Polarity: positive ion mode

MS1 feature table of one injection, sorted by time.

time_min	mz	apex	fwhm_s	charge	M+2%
17.38	665.666	6.1e1	13	-	-
17.38	675.652	5.2e1	14	-	-
17.38	304.971	4.6e1	6	-	-
17.38	399.311	4.0e1	7	-	-
17.38	496.474	3.4e1	6	-	-
17.38	673.886	2.2e1	4	-	-
17.38	504.453	2.1e1	5	-	-
17.38	112.087	1.7e1	7	-	-
17.38	393.295	1.5e1	5	-	-
17.38	543.452	1.4e1	5	-	-
17.39	591.554	6.3e1	21	-	-
17.39	574.531	5.9e1	32	-	-
17.39	577.542	5.3e1	12	-	-
17.39	587.520	5.0e1	15	-	-
17.39	738.705	4.7e1	5	-	-
17.39	700.667	4.7e1	8	-	-
17.39	627.563	4.7e1	9	-	-
17.39	629.579	4.4e1	6	-	-
17.39	671.611	3.9e1	5	-	-
17.39	697.653	2.9e1	8	-	-
17.39	566.892	2.4e1	7	-	-
17.39	217.108	1.9e1	7	-	-
17.39	500.520	1.6e1	4	-	-
17.39	362.932	4.7e1	5	-	-
17.39	469.927	4.4e1	13	-	-
17.39	711.692	3.3e1	3	-	-
17.39	215.128	3.2e1	4	-	-
17.39	637.427	2.6e1	5	-	-
17.39	1023.633	2.1e1	3	-	-
17.39	569.448	1.7e1	4	-	-
17.39	475.391	1.4e1	5	-	-
17.40	615.562	5.7e1	6	-	-
17.40	581.573	5.7e1	4	-	-
17.40	684.627	5.4e1	7	-	-
17.40	686.656	5.4e1	12	-	-
17.40	677.670	4.8e1	8	-	-
17.40	625.551	3.5e1	5	-	-
17.40	464.403	2.0e1	5	-	-
17.40	186.151	1.8e1	4	-	-
17.41	702.678	6.0e1	6	-	-
17.41	585.510	3.5e1	11	-	-
17.41	537.906	2.9e1	2	-	-
17.41	146.981	2.8e1	11	-	-
17.41	699.505	2.5e1	4	-	-
17.41	509.485	2.3e1	10	-	-
17.41	197.978	1.8e1	4	-	-
17.41	170.099	1.3e1	5	-	-
17.42	534.496	4.8e1	7	-	-
17.42	495.466	1.9e1	3	-	-
17.42	391.284	1.3e1	3	-	-
17.43	661.638	5.4e1	3	-	-
17.43	526.528	5.2e1	14	-	-
17.43	698.640	5.0e1	8	-	-
17.43	644.503	4.2e1	6	-	-
17.43	611.634	3.8e1	5	-	-
17.43	625.654	3.7e1	4	-	-
17.43	802.766	2.6e1	8	-	-
17.43	530.469	2.6e1	5	-	-
17.43	506.457	2.4e1	5	-	-
17.43	492.452	2.2e1	4	-	-
17.44	603.563	5.4e1	3	-	-
17.44	717.677	4.1e1	3	-	-
17.44	756.703	3.7e1	4	-	-
17.44	886.620	3.0e1	10	-	-
17.44	519.458	2.5e1	5	-	-
17.44	514.532	2.2e1	3	-	-
17.44	124.087	1.2e1	5	-	-
17.45	548.510	6.0e1	16	-	-
17.45	679.658	5.5e1	3	-	-
17.45	725.406	5.0e1	3	-	-
17.45	730.706	4.4e1	4	-	-
17.45	572.514	3.9e1	5	-	-
17.45	1221.753	3.5e1	4	-	-
17.45	844.627	3.4e1	3	-	-
17.45	933.497	3.3e1	3	-	-
17.45	544.479	2.9e1	6	-	-
17.45	484.491	2.5e1	5	-	-
17.45	480.441	2.0e1	5	-	-
17.45	536.512	5.8e1	10	-	-
17.45	698.649	5.2e1	9	-	-
17.45	589.537	4.8e1	5	-	-
17.45	710.660	4.5e1	8	-	-
17.45	561.506	4.4e1	7	-	-
17.45	413.263	4.3e1	4	-	-
17.45	683.625	4.2e1	4	-	-
17.45	723.678	3.7e1	6	-	-
17.45	612.541	3.0e1	7	-	-
17.45	900.636	1.5e1	4	-	-
17.46	659.613	5.9e1	11	-	-
17.46	704.697	5.6e1	4	-	-
17.46	766.725	3.5e1	4	-	-
17.46	547.497	2.7e1	4	-	-
17.46	518.461	2.3e1	4	-	-
17.47	508.481	3.7e1	4	-	-
17.47	455.309	2.5e1	9	-	-
17.48	640.583	6.0e1	7	-	-
17.48	565.537	5.4e1	4	-	-
17.48	643.584	5.2e1	5	-	-
17.48	651.660	5.0e1	7	-	-
17.48	575.522	4.9e1	21	-	-
17.48	724.682	4.9e1	5	-	-
17.48	129.988	4.7e1	48	-	-
17.48	520.483	3.9e1	7	-	-
17.48	760.741	3.9e1	5	-	-
17.48	583.602	3.7e1	9	-	-
17.48	559.500	3.4e1	6	-	-
17.48	737.731	3.3e1	5	-	-
17.49	560.517	5.2e1	3	-	-
17.49	559.492	3.3e1	12	-	-
17.49	326.873	2.2e1	6	-	-
17.49	903.733	2.1e1	8	-	-
17.49	482.455	2.0e1	4	-	-
17.49	568.450	1.4e1	5	-	-
17.50	642.600	5.3e1	12	-	-
17.50	581.582	4.7e1	6	-	-
17.50	498.500	3.3e1	11	-	-
17.50	484.483	2.7e1	5	-	-
17.50	217.107	1.9e1	11	-	-
17.50	720.693	6.3e1	4	-	-
17.50	691.664	5.8e1	6	-	-
17.50	629.567	4.6e1	16	-	-
17.50	669.614	4.2e1	10	-	-
17.50	535.493	4.2e1	14	-	-
17.50	742.699	4.2e1	9	-	-
17.50	566.881	3.4e1	7	-	-
17.50	304.977	3.4e1	6	-	-
17.50	487.366	2.7e1	8	-	-
17.50	102.091	2.3e1	18	-	-
17.50	197.975	2.0e1	4	-	-
17.50	420.332	1.4e1	5	-	-
17.51	601.539	5.1e1	10	-	-
17.51	512.518	3.8e1	6	-	-
17.51	654.586	3.6e1	5	-	-
17.51	612.641	3.3e1	6	-	-
17.51	539.532	3.2e1	6	-	-
17.51	494.465	2.8e1	13	-	-
17.51	666.817	2.0e1	5	-	-
17.52	595.594	6.1e1	10	-	-
17.52	628.578	5.4e1	5	-	-
17.52	712.673	5.1e1	11	-	-
17.52	553.542	4.9e1	21	-	-
17.52	625.634	4.5e1	6	-	-
17.52	701.672	3.2e1	5	-	-
17.52	681.684	3.0e1	5	-	-
17.52	508.935	2.4e1	9	-	-
17.52	1222.741	2.3e1	4	-	-
17.52	977.751	1.6e1	4	-	-
17.53	682.641	5.9e1	5	-	-
17.53	730.693	4.8e1	2	-	-
17.53	526.538	4.5e1	6	-	-
17.53	549.514	4.2e1	4	-	-
17.53	532.487	4.2e1	9	-	-
17.53	615.550	4.2e1	10	-	-
17.53	570.597	3.5e1	9	-	-
17.53	752.714	2.9e1	4	-	-
17.53	421.334	2.9e1	7	-	-
17.53	772.725	2.7e1	5	-	-
17.53	514.528	2.5e1	7	-	-
17.53	507.465	2.3e1	6	-	-
17.54	702.673	6.1e1	5	-	-
17.54	633.610	6.1e1	7	-	-
17.54	574.523	5.8e1	7	-	-
17.54	551.534	5.0e1	17	-	-
17.54	534.501	4.7e1	5	-	-
17.54	533.475	2.8e1	3	-	-
17.54	722.435	1.8e1	5	-	-
17.55	661.633	6.2e1	9	-	-
17.55	690.685	5.8e1	4	-	-
17.55	565.547	5.5e1	6	-	-
17.55	689.670	4.7e1	4	-	-
17.55	598.616	3.5e1	5	-	-
17.55	523.504	2.9e1	7	-	-
17.55	702.865	2.8e1	7	-	-
17.55	528.551	2.7e1	3	-	-
17.55	215.125	2.4e1	3	-	-
17.55	103.960	1.6e1	4	-	-
17.55	359.239	1.5e1	5	-	-
17.56	710.674	5.9e1	5	-	-
17.56	614.557	5.5e1	12	-	-
17.56	560.518	4.4e1	5	-	-
17.56	525.519	4.3e1	10	-	-
17.56	721.729	2.2e1	4	-	-
17.56	696.664	5.7e1	7	-	-
17.56	524.511	5.3e1	18	-	-
17.56	589.546	5.3e1	4	-	-
17.56	567.560	5.2e1	12	-	-
17.56	546.490	3.3e1	4	-	-
17.56	545.471	3.0e1	7	-	-
17.56	547.495	3.0e1	16	-	-
17.56	569.582	2.7e1	5	-	-
17.56	496.483	2.7e1	4	-	-
17.56	773.802	2.3e1	4	-	-
17.56	544.488	2.1e1	3	-	-
17.56	782.723	1.9e1	6	-	-
17.57	593.578	5.7e1	6	-	-
17.57	597.610	4.6e1	13	-	-
17.57	186.151	3.2e1	8	-	-
17.57	506.466	2.5e1	12	-	-
17.58	690.674	6.0e1	4	-	-
17.58	655.588	4.4e1	10	-	-
17.58	643.591	4.2e1	9	-	-
17.58	510.500	4.1e1	12	-	-
17.58	762.738	3.2e1	4	-	-
17.58	555.568	3.1e1	7	-	-
17.58	505.444	2.4e1	9	-	-
17.58	504.448	1.5e1	4	-	-
17.59	201.232	6.2e1	3	-	-
17.59	128.144	5.2e1	3	-	-
17.59	500.519	2.0e1	5	-	-
17.60	102.128	4.8e1	17	-	-
17.60	673.634	4.8e1	7	-	-
17.60	508.477	3.8e1	4	-	-
17.60	725.664	3.0e1	4	-	-
17.60	544.476	2.1e1	3	-	-
17.60	873.716	1.7e1	5	-	-
17.61	619.583	5.9e1	3	-	-
17.61	647.616	5.4e1	7	-	-
17.61	105.956	5.0e1	4	-	-
17.61	641.570	4.7e1	11	-	-
17.61	684.631	4.5e1	7	-	-
17.61	273.162	3.3e1	3	-	-
17.61	229.145	3.3e1	5	-	-
17.61	326.880	2.8e1	9	-	-
17.61	462.857	2.3e1	5	-	-
17.61	722.410	2.1e1	6	-	-
17.61	569.851	1.5e1	5	-	-
17.61	562.523	6.2e1	4	-	-
17.61	616.566	6.1e1	3	-	-
17.61	709.673	4.4e1	8	-	-
17.61	671.612	4.1e1	6	-	-
17.61	556.578	2.8e1	5	-	-
17.62	675.636	5.2e1	6	-	-
17.62	659.623	4.0e1	3	-	-
17.62	141.137	2.7e1	3	-	-
17.62	585.501	2.6e1	5	-	-
17.62	768.705	2.3e1	6	-	-
17.62	541.556	2.2e1	4	-	-
17.62	529.440	1.5e1	4	-	-
17.63	658.620	5.7e1	6	-	-
17.63	651.643	4.5e1	4	-	-
17.63	766.737	3.8e1	4	-	-
17.63	586.527	3.6e1	5	-	-
17.63	567.882	2.2e1	8	-	-
17.63	531.456	1.7e1	3	-	-
17.64	1022.660	5.0e1	11	-	-
17.64	526.534	3.7e1	3	-	-
17.64	555.562	2.5e1	6	-	-
17.65	730.679	5.4e1	8	-	-
17.65	724.684	5.2e1	3	-	-
17.65	822.528	5.0e1	8	-	-
17.65	667.591	4.5e1	3	-	-
17.65	689.658	4.1e1	3	-	-
17.65	413.266	4.1e1	19	-	-
17.65	841.791	2.9e1	14	-	-
17.66	605.897	6.0e1	13	-	-
17.66	695.668	4.7e1	4	-	-
17.66	752.730	4.1e1	3	-	-
17.66	1217.777	3.6e1	10	-	-
17.66	561.503	3.4e1	5	-	-
17.66	530.839	3.1e1	13	-	-
17.66	1450.709	2.4e1	3	-	-
17.66	635.866	2.0e1	3	-	-
17.67	1081.799	4.7e1	8	-	-
17.67	549.513	3.6e1	10	-	-
17.67	1149.804	3.4e1	6	-	-
17.67	762.728	3.2e1	5	-	-
17.67	227.956	1.7e1	7	-	-
17.67	682.645	5.8e1	10	-	-
17.67	945.829	5.7e1	10	-	-
17.67	1221.739	4.1e1	11	1	-
17.67	601.531	3.8e1	7	-	-
17.67	1346.690	3.1e1	7	-	-
17.67	598.823	2.5e1	9	-	-
17.67	571.496	2.2e1	4	-	-
17.68	870.771	5.0e1	6	-	-
17.68	562.533	4.8e1	5	-	-
17.68	758.713	4.3e1	8	-	-
17.68	839.829	3.0e1	9	-	-
17.68	1482.670	2.9e1	7	-	-
17.68	977.774	2.5e1	6	-	-
17.68	1188.783	2.0e1	5	-	-
17.68	1353.736	1.9e1	7	-	-
17.68	227.952	1.9e1	4	-	-
17.69	537.910	5.6e1	9	-	-
17.69	1006.753	5.4e1	11	1	-
17.69	723.691	4.3e1	7	-	-
17.69	524.522	4.1e1	4	-	-
17.69	1414.690	2.9e1	3	-	-
17.69	796.747	2.9e1	7	-	-
17.69	570.599	2.7e1	4	-	-
17.69	940.789	2.5e1	4	-	-
17.69	1249.726	2.5e1	4	-	-
17.69	939.779	1.8e1	4	-	-
17.70	704.682	5.6e1	9	-	-
17.70	655.597	5.0e1	3	-	-
17.70	1246.760	4.8e1	7	-	-
17.70	669.618	4.5e1	4	-	-
17.70	1314.763	4.1e1	9	-	-
17.70	1278.696	3.7e1	5	-	-
17.70	522.508	3.7e1	6	-	-
17.70	215.122	2.3e1	5	-	-
17.70	1550.636	2.3e1	5	-	-
17.70	1586.687	1.5e1	4	-	-
17.71	720.700	6.2e1	3	-	-
17.71	938.764	6.1e1	11	-	-
17.71	1074.736	5.2e1	8	1	-
17.71	560.510	4.7e1	10	-	-
17.71	1142.736	4.7e1	11	-	-
17.71	589.535	4.5e1	3	-	-
17.71	609.457	3.9e1	6	-	-
17.71	615.555	3.8e1	6	-	-
17.71	572.523	3.3e1	8	-	-
17.71	1285.788	2.7e1	4	-	-
17.71	294.938	2.2e1	8	-	-
17.72	577.547	5.2e1	10	-	-
17.72	716.696	4.9e1	4	-	-
17.72	623.628	4.8e1	6	-	-
17.72	730.688	4.4e1	8	-	-
17.72	746.710	4.2e1	5	-	-
17.72	703.873	3.1e1	9	-	-
17.72	768.734	3.0e1	5	-	-
17.72	639.549	2.8e1	5	-	-
17.72	771.834	2.8e1	6	-	-
17.72	909.792	2.7e1	8	-	-
17.72	1113.765	2.2e1	4	-	-
17.72	442.302	1.4e1	4	-	-
17.72	619.589	5.8e1	6	-	-
17.72	1013.828	4.5e1	9	-	-
17.72	586.536	3.6e1	3	-	-
17.72	611.532	2.9e1	7	-	-
17.72	1422.842	2.9e1	6	-	-
17.72	242.926	2.4e1	8	-	-
17.72	1317.722	2.2e1	5	-	-
17.72	523.505	2.1e1	5	-	-
17.72	1000.771	2.1e1	4	-	-
17.73	644.599	6.0e1	7	-	-
17.73	645.601	5.5e1	10	-	-
17.73	710.673	5.5e1	8	-	-
17.73	599.520	4.2e1	6	-	-
17.73	551.533	3.7e1	3	-	-
17.73	583.584	3.2e1	8	-	-
17.73	555.572	2.6e1	2	-	-
17.73	939.771	2.3e1	6	-	-
17.73	519.456	2.1e1	5	-	-
17.74	629.571	5.5e1	5	-	-
17.74	643.579	5.1e1	4	-	-
17.74	581.575	5.0e1	4	-	-
17.74	579.558	4.9e1	8	-	-
17.74	698.660	4.7e1	4	-	-
17.74	506.465	2.5e1	5	-	-
17.75	554.559	6.1e1	6	-	-
17.75	628.576	6.1e1	5	-	-
17.75	870.772	6.0e1	4	-	-
17.75	548.511	5.5e1	9	-	-
17.75	573.515	4.2e1	4	-	-
17.75	639.657	3.5e1	7	-	-
17.75	326.874	2.8e1	5	-	-
17.75	902.717	2.3e1	3	-	-
17.75	823.503	2.2e1	4	-	-
17.76	607.590	6.3e1	11	-	-
17.76	591.562	6.3e1	10	-	-
17.76	661.622	6.0e1	9	-	-
17.76	540.547	5.4e1	6	-	-
17.76	665.667	5.0e1	4	-	-
17.76	524.511	4.6e1	4	-	-
17.76	587.524	4.2e1	5	-	-
17.76	685.622	3.6e1	6	-	-
17.76	572.514	3.0e1	5	-	-
17.76	1285.763	2.7e1	7	-	-
17.76	1043.809	2.5e1	6	-	-
17.76	462.865	2.1e1	4	-	-
17.76	518.459	2.0e1	4	-	-
17.76	504.447	1.9e1	7	-	-
17.76	507.471	1.6e1	4	-	-
17.77	744.686	5.2e1	7	-	-
17.77	614.555	5.0e1	6	-	-
17.77	651.661	4.7e1	5	-	-
17.77	567.567	4.5e1	12	-	-
17.77	563.525	4.5e1	13	-	-
17.77	553.538	4.4e1	8	-	-
17.77	731.689	3.2e1	4	-	-
17.77	512.512	2.8e1	4	-	-
17.77	725.674	2.8e1	5	-	-
17.77	754.699	2.5e1	5	-	-
17.77	854.786	1.6e1	5	-	-
17.78	635.620	6.3e1	4	-	-
17.78	609.603	6.0e1	8	-	-
17.78	631.582	5.6e1	5	-	-
17.78	401.936	5.6e1	14	-	-
17.78	588.542	5.6e1	7	-	-
17.78	659.620	5.5e1	6	-	-
17.78	101.071	5.2e1	11	-	-
17.78	689.671	3.6e1	5	-	-
17.78	727.658	2.5e1	4	-	-
17.78	848.867	2.0e1	6	-	-
17.78	496.490	2.0e1	5	-	-
17.78	562.526	5.3e1	4	-	-
17.78	534.497	4.1e1	8	-	-
17.78	537.510	3.8e1	11	-	-
17.78	559.496	2.7e1	5	-	-
